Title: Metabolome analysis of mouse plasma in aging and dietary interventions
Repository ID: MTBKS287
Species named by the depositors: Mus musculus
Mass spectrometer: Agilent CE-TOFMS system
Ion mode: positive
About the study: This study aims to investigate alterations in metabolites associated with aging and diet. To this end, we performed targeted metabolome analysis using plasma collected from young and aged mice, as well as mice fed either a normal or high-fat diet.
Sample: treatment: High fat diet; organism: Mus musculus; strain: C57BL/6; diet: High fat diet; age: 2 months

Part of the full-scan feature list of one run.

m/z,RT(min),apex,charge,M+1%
66.578,32.33,4.8e3,-,-
66.662,32.34,4.5e3,-,-
153.031,32.37,6.9e3,-,-
66.978,32.37,3.3e3,-,-
66.014,32.38,9.1e3,-,-
425.213,32.38,6.7e3,-,-
66.493,32.38,5.3e3,-,-
107.073,32.38,3.9e3,-,-
182.038,32.41,2.8e3,-,-
67.418,32.44,2.6e3,-,-
65.986,32.45,9.5e3,-,-
153.035,32.45,6.7e3,-,-
66.926,32.46,3.2e3,-,-
93.049,32.46,2.9e3,-,-
297.245,32.49,2.6e3,-,-
65.883,32.52,1.1e4,-,-
75.080,32.52,6.1e3,-,-
64.017,32.53,3.6e3,-,-
66.681,32.55,4.3e3,-,-
67.162,32.55,3.5e3,-,-
66.305,32.57,6.8e3,-,-
116.996,32.57,5.7e3,-,-
66.474,32.58,5.8e3,-,-
107.069,32.59,3.9e3,-,-
67.025,32.62,3.2e3,-,-
297.239,32.62,2.7e3,-,-
65.832,32.64,1.2e4,-,-
385.291,32.64,2.8e3,-,-
67.209,32.65,3.0e3,-,-
107.072,32.66,3.6e3,-,-
66.992,32.68,3.1e3,-,-
65.766,32.69,1.3e4,-,-
425.213,32.69,6.8e3,-,-
116.986,32.69,5.0e3,-,-
93.052,32.72,2.8e3,-,-
65.949,32.75,9.5e3,-,-
83.149,32.76,2.6e3,-,-
66.160,32.77,1.3e4,-,-
65.902,32.77,1.0e4,-,-
55.037,32.81,1.1e4,-,-
68.997,32.81,5.5e3,-,-
93.049,32.82,2.8e3,-,-
66.296,32.83,7.1e3,-,-
66.181,32.84,1.3e4,-,-
116.996,32.85,5.2e3,-,-
68.022,32.86,4.2e3,-,-
297.239,32.87,2.8e3,-,-
425.213,32.88,6.5e3,-,-
107.072,32.94,3.6e3,-,-
64.017,32.94,3.6e3,-,-
87.080,32.94,2.8e3,-,-
66.474,32.95,5.5e3,-,-
66.160,32.99,1.3e4,-,-
122.059,33.03,4.3e3,-,-
429.320,33.04,2.7e3,-,-
65.841,33.05,1.2e4,-,-
153.041,33.05,9.8e3,-,-
66.865,33.05,3.6e3,-,-
75.080,33.06,5.7e3,-,-
83.149,33.06,2.8e3,-,-
67.299,33.07,2.7e3,-,-
67.328,33.09,2.6e3,-,-
68.998,33.11,5.4e3,-,-
66.587,33.13,4.7e3,-,-
67.181,33.15,3.4e3,-,-
269.089,33.16,5.5e3,1,18
116.996,33.16,5.4e3,-,-
135.023,33.18,3.2e3,-,-
66.799,33.21,3.8e3,-,-
66.033,33.24,8.6e3,-,-
67.318,33.24,2.6e3,-,-
66.230,33.25,8.3e3,-,-
153.031,33.27,7.3e3,-,-
116.991,33.27,5.8e3,-,-
67.162,33.27,3.6e3,-,-
135.027,33.27,2.8e3,-,-
64.020,33.28,3.5e3,-,-
66.253,33.31,7.8e3,-,-
68.076,33.34,3.0e3,-,-
107.073,33.35,3.7e3,-,-
64.980,33.35,2.7e3,-,-
66.804,33.37,3.7e3,-,-
425.213,33.39,6.5e3,-,-
297.239,33.39,2.7e3,-,-
66.992,33.41,3.2e3,-,-
68.020,33.44,4.1e3,-,-
135.023,33.44,2.8e3,-,-
67.025,33.47,3.2e3,-,-
67.285,33.49,2.7e3,-,-
75.081,33.54,5.5e3,-,-
183.211,33.55,2.6e3,-,-
97.171,33.56,6.6e3,-,-
66.662,33.56,4.1e3,-,-
297.245,33.59,2.6e3,-,-
64.018,33.61,3.6e3,-,-
66.606,33.62,4.6e3,-,-
107.072,33.63,3.6e3,-,-
66.160,33.64,1.3e4,-,-
75.082,33.64,5.6e3,-,-
425.218,33.65,6.7e3,-,-
66.418,33.65,5.9e3,-,-
66.653,33.65,4.3e3,-,-
87.080,33.65,2.6e3,-,-
68.071,33.65,2.6e3,-,-
66.230,33.67,8.1e3,-,-
68.023,33.67,4.1e3,-,-
135.027,33.67,2.9e3,-,-
197.229,33.69,2.6e3,-,-
67.021,33.73,3.1e3,-,-
55.037,33.75,1.0e4,-,-
297.239,33.75,2.6e3,-,-
135.024,33.79,3.0e3,-,-
66.615,33.81,4.4e3,-,-
66.540,33.83,4.9e3,-,-
107.069,33.84,3.6e3,-,-
66.160,33.85,1.3e4,-,-
65.818,33.85,1.2e4,-,-
66.230,33.88,8.4e3,-,-
116.996,33.88,5.9e3,-,-
97.171,33.89,5.8e3,-,-
66.728,33.89,4.2e3,-,-
84.962,33.89,3.0e3,-,-
133.035,33.91,1.2e4,-,-
153.035,33.91,6.3e3,-,-
162.991,33.91,5.0e3,-,-
425.219,33.92,6.8e3,-,-
68.023,33.93,3.9e3,-,-
297.238,33.93,2.6e3,1,27
67.257,33.94,2.7e3,-,-
385.291,33.95,2.7e3,-,-
65.846,33.96,1.1e4,-,-
66.564,33.96,4.6e3,-,-
64.017,34.01,3.6e3,-,-
66.024,34.05,8.9e3,-,-
297.238,34.07,2.8e3,-,-
67.025,34.12,3.2e3,-,-
425.220,34.14,6.5e3,-,-
153.031,34.14,6.0e3,-,-
55.037,34.17,1.1e4,-,-
97.203,34.19,2.7e3,-,-
83.149,34.19,2.6e3,-,-
297.245,34.19,2.6e3,-,-
68.018,34.21,4.5e3,-,-
66.813,34.23,3.7e3,-,-
64.957,34.23,2.6e3,-,-
66.954,34.25,3.3e3,-,-
66.606,34.26,4.6e3,-,-
425.212,34.29,6.6e3,-,-
297.239,34.29,2.6e3,-,-
66.512,34.31,5.1e3,-,-
66.756,34.33,4.1e3,-,-
182.033,34.34,3.3e3,-,-
68.997,34.37,5.7e3,-,-
97.211,34.38,2.7e3,-,-
55.037,34.39,1.0e4,-,-
66.305,34.41,7.6e3,-,-
66.028,34.43,8.9e3,-,-
153.031,34.43,6.5e3,-,-
67.181,34.43,3.4e3,-,-
67.285,34.43,2.7e3,-,-
65.865,34.44,1.1e4,-,-
297.245,34.45,2.7e3,-,-
66.484,34.48,5.6e3,-,-
83.149,34.48,2.7e3,-,-
67.162,34.53,3.5e3,-,-
135.027,34.53,2.7e3,-,-
107.069,34.55,3.8e3,-,-
66.024,34.56,8.7e3,-,-
65.991,34.57,8.9e3,-,-
425.220,34.58,6.7e3,-,-
67.025,34.63,3.2e3,-,-
183.211,34.63,2.8e3,-,-
116.996,34.65,5.4e3,-,-
66.578,34.66,4.7e3,-,-
66.785,34.66,3.7e3,-,-
135.027,34.67,2.7e3,-,-
151.095,34.71,4.3e3,-,-
97.172,34.71,3.9e3,-,-
107.072,34.72,3.9e3,-,-
425.213,34.74,7.0e3,-,-
64.017,34.74,3.8e3,-,-
66.230,34.76,8.3e3,-,-
107.069,34.76,3.9e3,-,-
66.160,34.77,1.3e4,-,-
55.037,34.78,1.1e4,-,-
93.049,34.79,3.0e3,-,-
67.171,34.81,3.3e3,-,-
153.035,34.83,6.2e3,-,-
66.964,34.86,3.2e3,-,-
68.022,34.87,3.9e3,-,-
66.756,34.88,3.9e3,-,-
66.950,34.88,3.3e3,-,-
107.073,34.92,3.5e3,-,-
64.980,34.95,2.7e3,-,-
66.277,34.97,7.3e3,-,-
425.220,34.98,6.4e3,-,-
151.095,34.98,4.0e3,-,-
66.181,35.01,1.3e4,-,-
116.996,35.01,5.6e3,-,-
66.813,35.01,3.7e3,-,-
84.962,35.01,3.1e3,-,-
83.149,35.02,2.7e3,-,-
67.025,35.04,3.2e3,-,-
107.069,35.05,3.7e3,-,-
67.002,35.07,3.1e3,-,-
369.294,35.08,3.9e3,-,-
135.027,35.08,2.6e3,-,-
68.018,35.09,4.0e3,-,-
66.804,35.09,3.8e3,-,-
297.239,35.11,2.9e3,-,-
93.052,35.11,2.9e3,-,-
385.291,35.11,2.7e3,-,-
66.399,35.12,6.0e3,-,-
162.995,35.17,3.8e3,-,-
153.031,35.18,6.7e3,-,-
134.997,35.19,5.7e3,-,-
164.984,35.19,2.7e3,-,-
135.027,35.21,3.1e3,-,-
66.503,35.22,5.0e3,-,-
66.964,35.23,3.2e3,-,-
83.149,35.23,2.6e3,-,-
66.437,35.24,5.5e3,-,-
129.034,35.25,2.9e3,-,-
55.037,35.27,1.1e4,-,-
66.766,35.27,3.9e3,-,-
68.022,35.31,4.0e3,-,-
97.171,35.32,9.1e3,-,-
66.181,35.33,1.3e4,-,-
66.545,35.33,4.9e3,-,-
135.023,35.33,2.7e3,-,-
151.095,35.34,3.8e3,-,-
67.167,35.34,3.4e3,-,-
67.021,35.34,3.3e3,-,-
297.245,35.37,2.8e3,-,-
66.253,35.38,7.8e3,-,-
151.089,35.39,4.1e3,-,-
65.869,35.41,1.1e4,-,-
66.000,35.41,8.7e3,-,-
66.160,35.42,1.3e4,-,-
425.220,35.44,6.8e3,-,-
66.024,35.46,9.0e3,-,-
66.992,35.46,3.5e3,-,-
153.031,35.47,5.7e3,-,-
83.149,35.47,3.0e3,-,-
66.714,35.49,4.0e3,-,-
377.330,35.49,3.4e3,-,-
68.997,35.51,5.6e3,-,-
425.213,35.52,6.8e3,-,-
68.022,35.52,4.1e3,-,-
107.069,35.52,3.9e3,-,-
297.239,35.56,3.3e3,-,-
64.984,35.56,2.7e3,-,-
66.005,35.58,8.5e3,-,-
55.037,35.59,1.1e4,-,-
67.332,35.61,2.7e3,-,-
65.902,35.62,9.9e3,-,-
116.997,35.62,5.1e3,-,-
67.170,35.63,3.7e3,-,-
66.254,35.64,8.3e3,-,-
162.991,35.64,5.1e3,-,-
135.027,35.64,3.0e3,-,-
65.836,35.65,1.2e4,-,-
65.968,35.65,9.3e3,-,-
66.832,35.65,3.8e3,-,-
67.238,35.66,3.1e3,-,-
87.081,35.66,3.0e3,-,-
66.512,35.69,5.2e3,-,-
151.088,35.69,4.1e3,-,-
267.229,35.73,2.6e3,-,-
84.962,35.75,2.7e3,-,-
151.095,35.76,4.2e3,-,-
66.936,35.76,3.2e3,-,-
297.246,35.76,2.6e3,-,-
65.996,35.77,8.9e3,-,-
153.035,35.78,6.0e3,-,-
83.149,35.78,2.7e3,-,-
66.024,35.79,9.1e3,-,-
55.037,35.81,1.0e4,-,-
66.662,35.82,4.4e3,-,-
107.069,35.84,3.4e3,-,-
67.025,35.84,3.1e3,-,-
67.247,35.86,2.8e3,-,-
182.038,35.88,2.9e3,-,-
67.304,35.88,2.7e3,-,-
66.315,35.89,6.8e3,-,-
153.031,35.92,6.9e3,-,-
66.615,35.94,4.5e3,-,-
67.030,35.94,3.1e3,-,-
116.991,35.97,6.1e3,-,-
66.992,35.98,3.2e3,-,-
66.559,35.99,4.8e3,-,-
66.932,36.01,3.3e3,-,-
64.975,36.02,2.6e3,-,-
135.027,36.03,2.9e3,-,-
66.230,36.04,8.2e3,-,-
66.399,36.04,6.0e3,-,-
66.770,36.04,3.9e3,-,-
66.357,36.05,6.5e3,-,-
68.019,36.05,3.7e3,-,-
67.266,36.09,2.8e3,-,-
55.037,36.11,1.1e4,-,-
425.213,36.11,6.4e3,-,-
66.738,36.11,3.8e3,-,-
116.996,36.12,4.5e3,-,-
68.022,36.12,4.0e3,-,-
65.794,36.14,1.2e4,-,-
64.018,36.14,3.5e3,-,-
66.521,36.15,5.1e3,-,-
107.072,36.16,3.7e3,-,-
68.071,36.17,2.8e3,-,-
385.291,36.18,2.7e3,-,-
135.023,36.19,3.0e3,-,-
87.079,36.22,2.7e3,-,-
64.980,36.22,2.7e3,-,-
67.030,36.23,3.3e3,-,-
65.864,36.26,1.1e4,-,-
116.996,36.26,4.7e3,-,-
67.351,36.26,2.6e3,-,-
153.031,36.31,5.9e3,-,-
83.149,36.31,3.0e3,-,-
66.230,36.35,7.9e3,-,-
311.254,36.36,5.3e3,-,-
93.074,36.37,1.2e4,-,-
65.846,36.37,1.1e4,-,-
66.531,36.37,4.7e3,-,-
66.841,36.37,3.5e3,-,-
97.211,36.37,3.4e3,-,-
64.016,36.37,2.8e3,-,-
116.991,36.39,4.8e3,-,-
151.088,36.41,3.9e3,-,-
195.134,36.43,5.1e3,-,-
116.996,36.44,4.8e3,-,-
219.060,36.44,3.0e3,-,-
297.239,36.45,3.1e3,-,-
66.390,36.46,5.8e3,-,-
151.095,36.46,4.0e3,-,-
65.986,36.47,9.2e3,-,-
122.064,36.47,3.2e3,-,-
68.017,36.48,4.3e3,-,-
66.545,36.52,5.2e3,-,-
162.996,36.52,4.3e3,-,-
135.023,36.53,2.9e3,-,-
64.019,36.54,3.0e3,-,-
66.596,36.55,4.6e3,-,-
66.780,36.55,4.0e3,-,-
66.818,36.55,3.7e3,-,-
297.245,36.56,2.8e3,-,-
65.864,36.58,1.1e4,-,-
67.002,36.58,3.2e3,-,-
135.027,36.58,2.8e3,-,-
67.313,36.58,2.7e3,-,-
67.370,36.59,2.7e3,-,-
97.211,36.59,2.6e3,-,-
66.568,36.61,5.0e3,-,-
66.230,36.62,8.3e3,-,-
66.160,36.63,1.3e4,-,-
151.089,36.63,4.1e3,-,-
66.992,36.66,3.2e3,-,-
68.021,36.67,4.3e3,-,-
68.998,36.68,5.3e3,-,-
183.211,36.68,2.6e3,-,-
116.996,36.69,5.8e3,-,-
425.220,36.72,6.6e3,-,-
66.554,36.73,5.0e3,-,-
67.233,36.73,3.0e3,-,-
83.149,36.73,2.8e3,-,-
66.940,36.75,3.3e3,-,-
425.213,36.77,6.5e3,-,-
64.980,36.77,2.7e3,-,-
66.926,36.78,3.2e3,-,-
297.239,36.79,2.6e3,-,-
151.088,36.81,4.3e3,-,-
67.242,36.81,3.0e3,-,-
66.549,36.82,5.2e3,-,-
55.037,36.83,1.0e4,-,-
125.039,36.83,2.9e3,-,-
66.029,36.84,8.8e3,-,-
66.160,36.85,1.3e4,-,-
153.031,36.85,6.7e3,-,-
162.991,36.85,5.7e3,-,-
197.229,36.85,2.7e3,-,-
151.095,36.86,4.3e3,-,-
165.063,36.87,5.3e3,-,-
65.939,36.88,9.7e3,-,-
66.983,36.88,3.3e3,-,-
87.081,36.88,2.9e3,-,-
68.076,36.89,2.7e3,-,-
134.997,36.94,5.4e3,-,-
135.027,36.94,3.0e3,-,-
84.959,36.96,2.6e3,-,-
425.219,36.97,6.9e3,-,-
67.021,36.97,3.4e3,-,-
66.615,37.02,4.6e3,-,-
66.639,37.02,4.4e3,-,-
65.785,37.04,1.3e4,-,-
68.020,37.04,4.1e3,-,-
297.245,37.04,2.6e3,-,-
66.230,37.05,8.6e3,-,-
66.390,37.08,6.1e3,-,-
182.038,37.08,3.1e3,-,-
